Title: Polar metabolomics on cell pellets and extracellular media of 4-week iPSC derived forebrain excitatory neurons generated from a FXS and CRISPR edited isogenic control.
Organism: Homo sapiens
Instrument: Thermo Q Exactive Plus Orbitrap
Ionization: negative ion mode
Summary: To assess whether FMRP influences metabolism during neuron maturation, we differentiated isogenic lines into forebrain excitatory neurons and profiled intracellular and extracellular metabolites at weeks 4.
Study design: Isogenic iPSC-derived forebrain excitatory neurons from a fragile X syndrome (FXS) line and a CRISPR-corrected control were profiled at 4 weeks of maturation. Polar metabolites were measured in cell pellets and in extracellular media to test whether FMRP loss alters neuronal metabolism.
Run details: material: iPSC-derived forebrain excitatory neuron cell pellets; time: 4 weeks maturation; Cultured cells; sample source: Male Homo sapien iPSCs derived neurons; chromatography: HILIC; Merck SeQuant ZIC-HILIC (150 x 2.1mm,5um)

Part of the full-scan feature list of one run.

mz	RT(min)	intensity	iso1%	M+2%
283.095	1.03	8.2e4	-	-
125.054	1.03	8.0e4	-	-
156.041	1.03	7.9e4	-	-
165.066	1.03	7.9e4	-	-
108.027	1.03	7.8e4	-	-
96.032	1.03	7.8e4	-	-
143.082	1.03	7.7e4	-	-
174.049	1.03	7.3e4	-	-
129.030	1.03	7.1e4	-	-
252.090	1.03	7.1e4	13	-
185.118	1.03	7.1e4	-	-
186.086	1.03	7.1e4	-	-
204.052	1.03	7.1e4	-	-
188.046	1.03	7.1e4	-	-
248.116	1.03	6.8e4	-	-
297.111	1.03	6.8e4	-	-
178.098	1.03	6.7e4	-	-
195.052	1.03	6.5e4	-	-
131.009	1.03	6.5e4	-	-
306.111	1.03	6.5e4	-	-
217.109	1.03	6.3e4	-	-
229.109	1.03	6.2e4	-	-
272.116	1.03	6.1e4	-	-
111.008	1.03	6.0e4	-	-
113.071	1.03	5.8e4	-	-
223.083	1.03	5.6e4	-	-
335.138	1.03	5.5e4	-	-
203.076	1.03	5.5e4	-	-
236.079	1.03	5.5e4	-	-
120.032	1.05	1.1e5	-	-
160.087	1.05	9.3e4	-	-
127.014	1.05	8.1e4	-	-
121.029	1.07	2.8e5	-	-
154.946	1.10	9.5e4	-	-
158.081	1.10	6.4e4	-	-
130.050	1.17	8.3e4	-	-
136.039	1.17	5.9e4	-	-
169.061	1.17	5.6e4	-	-
117.020	1.19	4.0e5	-	-
123.038	1.19	1.3e5	-	-
112.003	1.19	1.2e5	-	-
134.059	1.19	1.0e5	-	-
181.072	1.19	8.2e4	-	-
96.032	1.19	7.8e4	-	-
188.065	1.19	7.5e4	-	-
205.109	1.19	7.1e4	-	-
164.071	1.19	7.1e4	-	-
166.025	1.19	7.0e4	-	-
198.954	1.19	7.0e4	-	-
204.052	1.19	6.9e4	-	-
96.019	1.19	6.7e4	-	-
190.081	1.19	6.6e4	-	-
117.055	1.22	5.8e4	-	-
121.029	1.24	2.9e5	-	-
186.067	1.27	8.9e4	-	-
158.081	1.27	7.3e4	-	-
174.086	1.29	8.3e4	-	-
108.027	1.29	7.4e4	-	-
112.014	1.29	6.8e4	-	-
117.020	1.32	3.3e5	-	-
141.020	1.32	1.2e5	-	-
126.055	1.32	1.1e5	-	-
96.976	1.32	7.9e4	-	-
233.068	1.32	7.6e4	-	-
188.046	1.32	7.6e4	-	-
220.147	1.32	5.5e4	-	-
176.071	1.34	6.8e4	-	-
185.111	1.34	5.6e4	-	-
220.936	1.36	5.7e4	-	-
220.084	1.39	1.3e5	-	-
93.027	1.39	1.1e5	-	-
138.019	1.39	8.7e4	-	-
148.014	1.39	7.9e4	-	-
103.039	1.39	7.6e4	-	-
139.070	1.39	7.4e4	-	-
254.080	1.39	5.8e4	-	-
228.100	1.39	5.3e4	-	-
145.059	1.41	1.1e5	-	-
164.057	1.41	1.1e5	-	-
96.032	1.41	9.6e4	-	-
173.065	1.41	7.9e4	-	-
125.054	1.41	7.8e4	-	-
129.029	1.41	6.6e4	-	-
156.041	1.41	5.8e4	-	-
122.966	1.44	7.7e4	-	-
185.118	1.44	6.4e4	-	-
312.012	1.44	6.1e4	-	-
220.146	1.44	5.4e4	-	-
126.066	1.46	9.4e4	-	-
141.091	1.46	5.7e4	-	-
121.028	1.48	3.1e5	-	-
80.010	1.48	8.4e4	-	-
164.071	1.48	6.0e4	-	-
154.946	1.51	1.0e5	-	-
117.020	1.53	5.1e5	-	-
106.044	1.53	1.8e5	-	-
134.059	1.53	1.2e5	-	-
148.087	1.53	9.3e4	-	-
140.034	1.53	8.9e4	-	-
143.082	1.53	8.7e4	-	-
198.041	1.53	8.2e4	-	-
214.092	1.53	8.1e4	-	-
173.065	1.53	8.1e4	-	-
169.061	1.53	6.5e4	-	-
136.039	1.53	6.2e4	-	-
186.067	1.56	1.2e5	-	-
185.154	1.56	1.0e5	-	-
246.063	1.56	8.2e4	-	-
225.078	1.56	7.5e4	-	-
260.079	1.56	7.2e4	-	-
228.100	1.56	6.5e4	-	-
300.122	1.56	6.3e4	-	-
223.083	1.56	6.0e4	-	-
312.122	1.56	5.8e4	-	-
265.096	1.56	5.7e4	-	-
225.053	1.56	5.6e4	-	-
251.069	1.56	5.6e4	-	-
310.106	1.56	5.5e4	-	-
244.906	1.58	5.7e4	-	-
164.071	1.61	7.8e4	-	-
164.115	1.61	6.3e4	-	-
80.010	1.63	9.2e4	-	-
123.044	1.63	8.0e4	-	-
138.019	1.63	7.9e4	-	-
229.109	1.63	6.2e4	-	-
111.008	1.63	6.0e4	-	-
84.027	1.70	3.6e5	-	-
122.071	1.70	2.9e5	-	-
106.043	1.70	2.7e5	-	-
106.036	1.70	2.2e5	-	-
124.059	1.70	1.9e5	-	-
96.019	1.70	1.3e5	-	-
165.066	1.70	1.0e5	-	-
101.034	1.70	1.0e5	-	-
234.063	1.70	5.8e4	-	-
142.040	1.73	5.0e5	-	-
135.019	1.73	4.8e5	-	-
178.061	1.73	4.7e5	-	-
199.062	1.73	4.4e5	-	-
176.082	1.73	4.3e5	-	-
151.061	1.73	4.3e5	-	-
182.046	1.73	4.1e5	-	-
199.073	1.73	4.0e5	-	-
97.003	1.73	3.8e5	-	-
137.046	1.73	3.8e5	-	-
218.068	1.73	3.4e5	-	-
100.003	1.73	3.1e5	-	-
154.061	1.73	3.1e5	-	-
115.029	1.73	3.0e5	-	-
174.041	1.73	2.7e5	-	-
146.046	1.73	2.5e5	-	-
197.057	1.73	2.3e5	-	-
119.035	1.73	2.2e5	-	-
141.020	1.73	2.0e5	-	-
176.093	1.73	1.9e5	-	-
139.061	1.73	1.8e5	-	-
181.051	1.73	1.8e5	-	-
216.052	1.73	1.6e5	-	-
195.052	1.73	1.5e5	-	-
201.041	1.73	1.4e5	-	-
179.093	1.73	1.4e5	-	-
156.031	1.73	1.3e5	-	-
129.029	1.73	1.3e5	-	-
71.012	1.73	1.3e5	-	-
154.025	1.73	1.2e5	-	-
233.104	1.73	1.0e5	-	-
151.014	1.73	9.9e4	-	-
82.048	1.73	8.4e4	-	-
229.121	1.73	7.4e4	-	-
231.052	1.73	6.9e4	-	-
267.112	1.73	6.5e4	-	-
169.051	1.75	5.1e5	-	-
193.072	1.75	5.1e5	-	-
211.073	1.75	4.8e5	-	-
177.041	1.75	4.7e5	-	-
188.093	1.75	4.6e5	-	-
229.084	1.75	4.5e5	-	-
224.094	1.75	4.2e5	-	-
230.105	1.75	4.2e5	-	-
185.046	1.75	4.2e5	-	-
79.029	1.75	4.1e5	-	-
162.030	1.75	4.1e5	-	-
143.035	1.75	4.1e5	-	-
255.100	1.75	3.9e5	-	-
94.040	1.75	3.8e5	-	-
117.045	1.75	3.8e5	-	-
203.057	1.75	3.7e5	-	-
226.073	1.75	3.7e5	3	-
227.105	1.75	3.7e5	-	-
215.093	1.75	3.6e5	-	-
180.077	1.75	3.6e5	-	-
218.104	1.75	3.6e5	-	-
232.084	1.75	3.5e5	2	-
172.051	1.75	3.5e5	-	-
144.019	1.75	3.4e5	-	-
189.041	1.75	3.4e5	-	-
241.084	1.75	3.4e5	4	-
187.073	1.75	3.4e5	-	-
125.071	1.75	3.3e5	-	-
176.057	1.75	3.3e5	-	-
